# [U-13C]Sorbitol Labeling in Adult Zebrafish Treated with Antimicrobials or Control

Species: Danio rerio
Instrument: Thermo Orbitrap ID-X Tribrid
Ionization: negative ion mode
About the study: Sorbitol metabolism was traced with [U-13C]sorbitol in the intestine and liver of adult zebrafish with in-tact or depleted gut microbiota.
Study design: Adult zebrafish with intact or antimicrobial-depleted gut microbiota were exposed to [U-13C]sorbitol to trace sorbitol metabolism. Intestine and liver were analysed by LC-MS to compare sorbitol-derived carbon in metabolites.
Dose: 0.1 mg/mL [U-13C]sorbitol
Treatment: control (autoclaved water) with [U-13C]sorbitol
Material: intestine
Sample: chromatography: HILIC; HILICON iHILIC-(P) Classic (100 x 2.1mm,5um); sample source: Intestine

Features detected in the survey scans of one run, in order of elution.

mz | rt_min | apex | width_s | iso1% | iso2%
552.331 | 1.59 | 4.6e3 | 5 | - | -
163.040 | 1.60 | 2.0e4 | 16 | - | -
203.092 | 1.60 | 7.0e3 | 4 | - | -
117.019 | 1.60 | 5.9e3 | 3 | - | -
158.082 | 1.60 | 4.9e3 | 3 | - | -
231.124 | 1.60 | 4.8e3 | 4 | - | -
99.008 | 1.60 | 4.6e3 | 3 | - | -
342.240 | 1.60 | 4.4e3 | 6 | - | -
174.956 | 1.61 | 2.6e4 | 9 | - | -
532.312 | 1.61 | 2.0e4 | 4 | - | -
231.135 | 1.61 | 6.4e3 | 8 | - | -
173.045 | 1.61 | 5.3e3 | 3 | - | -
113.024 | 1.61 | 4.3e3 | 7 | - | -
189.113 | 1.62 | 7.6e3 | 6 | - | -
147.012 | 1.62 | 6.1e3 | 5 | - | -
135.045 | 1.62 | 5.5e3 | 5 | - | -
125.036 | 1.62 | 4.7e3 | 4 | - | -
103.040 | 1.62 | 3.4e4 | 16 | - | -
147.030 | 1.62 | 8.3e3 | 10 | - | -
155.071 | 1.62 | 6.6e3 | 15 | - | -
88.041 | 1.64 | 4.2e3 | 2 | - | -
87.009 | 1.65 | 1.1e4 | 11 | - | -
180.033 | 1.65 | 8.7e3 | 3 | - | -
531.249 | 1.65 | 7.2e3 | 3 | - | -
142.051 | 1.67 | 5.7e3 | 12 | - | -
156.998 | 1.67 | 4.8e3 | 3 | - | -
161.082 | 1.67 | 4.6e3 | 14 | - | -
141.020 | 1.69 | 1.6e4 | 8 | - | -
89.024 | 1.70 | 9.1e4 | 17 | - | -
182.046 | 1.71 | 3.2e4 | 15 | - | -
175.061 | 1.71 | 1.3e4 | 12 | - | -
99.008 | 1.71 | 4.6e3 | 6 | - | -
129.056 | 1.72 | 1.3e5 | 7 | - | -
187.097 | 1.73 | 1.1e5 | 16 | - | -
94.980 | 1.73 | 2.0e4 | 12 | - | -
180.033 | 1.73 | 7.6e3 | 7 | - | -
185.009 | 1.74 | 1.2e4 | 10 | - | -
227.092 | 1.74 | 6.4e3 | 19 | - | -
131.071 | 1.75 | 1.5e4 | 17 | - | -
159.066 | 1.77 | 1.0e4 | 17 | - | -
147.030 | 1.78 | 5.6e3 | 5 | - | -
101.025 | 1.80 | 4.6e3 | 13 | - | -
180.033 | 1.80 | 7.1e3 | 5 | - | -
236.105 | 1.82 | 4.2e3 | 7 | - | -
73.029 | 1.85 | 2.7e4 | 22 | - | -
447.311 | 1.86 | 9.6e3 | 4 | 35 | -
98.025 | 1.86 | 5.4e3 | 2 | - | -
531.269 | 1.87 | 3.6e4 | 3 | - | -
462.299 | 1.87 | 1.3e4 | 12 | - | -
364.180 | 1.87 | 1.2e4 | 2 | - | -
83.025 | 1.87 | 1.0e4 | 6 | - | -
517.311 | 1.87 | 9.7e3 | 5 | - | -
626.346 | 1.87 | 7.6e3 | 6 | - | -
134.894 | 1.87 | 7.1e3 | 14 | - | -
568.362 | 1.87 | 6.8e3 | 4 | - | -
151.061 | 1.87 | 6.1e3 | 4 | - | -
536.303 | 1.87 | 5.4e3 | 4 | - | -
427.197 | 1.87 | 4.6e3 | 3 | - | -
310.023 | 1.87 | 4.3e3 | 8 | - | -
478.294 | 1.87 | 5.2e4 | 25 | 28 | -
356.171 | 1.87 | 4.4e4 | 8 | 19 | -
436.283 | 1.87 | 3.5e4 | 22 | 26 | -
582.378 | 1.87 | 2.2e4 | 6 | 50 | -
580.362 | 1.87 | 2.1e4 | 5 | 39 | -
578.346 | 1.87 | 1.5e4 | 4 | - | -
865.579 | 1.87 | 1.5e4 | 27 | - | -
390.228 | 1.87 | 1.1e4 | 5 | - | -
467.298 | 1.87 | 1.1e4 | 3 | - | -
504.310 | 1.87 | 8.0e3 | 4 | - | -
249.099 | 1.87 | 6.2e3 | 3 | - | -
531.373 | 1.87 | 5.6e3 | 5 | - | -
761.582 | 1.87 | 4.9e3 | 5 | - | -
158.939 | 1.87 | 4.3e3 | 8 | - | -
119.037 | 1.88 | 5.0e4 | 8 | - | -
465.321 | 1.88 | 1.2e4 | 5 | - | -
531.356 | 1.88 | 9.5e3 | 5 | - | -
444.188 | 1.88 | 7.2e3 | 3 | - | -
314.208 | 1.88 | 6.4e3 | 7 | - | -
535.313 | 1.88 | 6.2e3 | 5 | - | -
95.025 | 1.88 | 4.8e3 | 5 | - | -
460.284 | 1.88 | 4.7e3 | 3 | - | -
391.198 | 1.88 | 4.2e3 | 3 | - | -
180.033 | 1.89 | 6.4e3 | 3 | - | -
344.219 | 1.89 | 5.2e3 | 3 | - | -
363.210 | 1.89 | 4.9e3 | 5 | - | -
460.183 | 1.89 | 4.6e3 | 5 | - | -
482.316 | 1.90 | 1.4e4 | 9 | - | -
477.282 | 1.90 | 6.1e3 | 10 | - | -
639.353 | 1.92 | 4.8e3 | 4 | - | -
146.025 | 1.93 | 1.7e4 | 8 | - | -
121.031 | 1.93 | 9.1e3 | 4 | - | -
355.188 | 1.93 | 4.6e3 | 3 | - | -
612.334 | 1.93 | 1.2e4 | 6 | - | -
258.000 | 1.93 | 8.2e3 | 2 | - | -
157.050 | 1.94 | 7.9e4 | 9 | - | -
156.991 | 1.94 | 2.4e4 | 11 | - | -
68.996 | 1.94 | 1.6e4 | 3 | - | -
135.030 | 1.94 | 7.4e3 | 3 | - | -
527.305 | 1.94 | 6.8e3 | 4 | - | -
114.936 | 1.94 | 6.3e3 | 4 | - | -
